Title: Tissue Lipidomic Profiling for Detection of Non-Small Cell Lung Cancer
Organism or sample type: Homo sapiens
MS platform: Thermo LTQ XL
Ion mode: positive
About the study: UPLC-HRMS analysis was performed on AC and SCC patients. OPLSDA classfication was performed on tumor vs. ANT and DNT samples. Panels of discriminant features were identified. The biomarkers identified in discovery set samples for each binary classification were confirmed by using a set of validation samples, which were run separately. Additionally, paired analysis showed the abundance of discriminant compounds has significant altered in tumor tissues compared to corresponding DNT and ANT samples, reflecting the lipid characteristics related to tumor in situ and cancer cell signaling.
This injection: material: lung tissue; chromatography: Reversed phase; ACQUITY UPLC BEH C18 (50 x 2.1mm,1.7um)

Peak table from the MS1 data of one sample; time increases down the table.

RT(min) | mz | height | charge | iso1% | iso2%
10.94 | 565.566 | 8.8e6 | 1 | 36 | -
10.94 | 700.527 | 1.2e6 | - | - | -
10.94 | 780.629 | 8.5e5 | - | - | -
10.94 | 765.644 | 7.5e5 | - | - | -
10.96 | 768.588 | 5.6e6 | - | - | -
10.96 | 816.577 | 4.2e6 | - | - | -
10.96 | 793.568 | 2.2e6 | - | - | -
10.96 | 904.590 | 1.2e6 | - | - | -
10.96 | 789.217 | 1.2e6 | - | - | -
10.96 | 124.087 | 1.0e6 | - | - | -
10.96 | 865.651 | 9.8e5 | - | - | -
10.96 | 839.563 | 7.2e5 | - | - | -
10.98 | 626.587 | 2.9e6 | - | - | -
10.98 | 833.649 | 2.5e6 | - | - | -
10.98 | 815.562 | 1.9e6 | - | - | -
10.98 | 820.620 | 1.3e6 | - | - | -
10.98 | 775.633 | 1.1e6 | - | - | -
10.98 | 750.592 | 1.0e6 | - | - | -
10.98 | 739.546 | 8.4e5 | - | - | -
11.00 | 756.582 | 7.4e6 | - | - | -
11.00 | 645.601 | 2.7e6 | 1 | 31 | -
11.00 | 691.546 | 1.3e6 | - | - | -
11.00 | 604.538 | 9.0e5 | - | - | -
11.00 | 809.587 | 8.8e5 | - | - | -
11.02 | 623.619 | 8.0e5 | - | - | -
11.02 | 337.274 | 8.0e5 | - | - | -
11.04 | 809.653 | 1.3e6 | - | - | -
11.06 | 759.572 | 5.5e6 | - | - | -
11.06 | 750.542 | 4.4e6 | - | - | -
11.06 | 725.531 | 4.2e6 | - | - | -
11.06 | 690.542 | 2.4e6 | - | - | -
11.06 | 727.544 | 1.1e6 | - | - | -
11.06 | 628.537 | 9.4e5 | - | - | -
11.08 | 767.577 | 5.5e6 | - | - | -
11.08 | 795.609 | 3.7e6 | - | - | -
11.08 | 874.667 | 2.0e6 | - | - | -
11.08 | 579.534 | 1.8e6 | - | - | -
11.08 | 692.522 | 9.8e5 | - | - | -
11.08 | 926.742 | 7.7e5 | - | - | -
11.10 | 644.597 | 5.1e6 | - | - | -
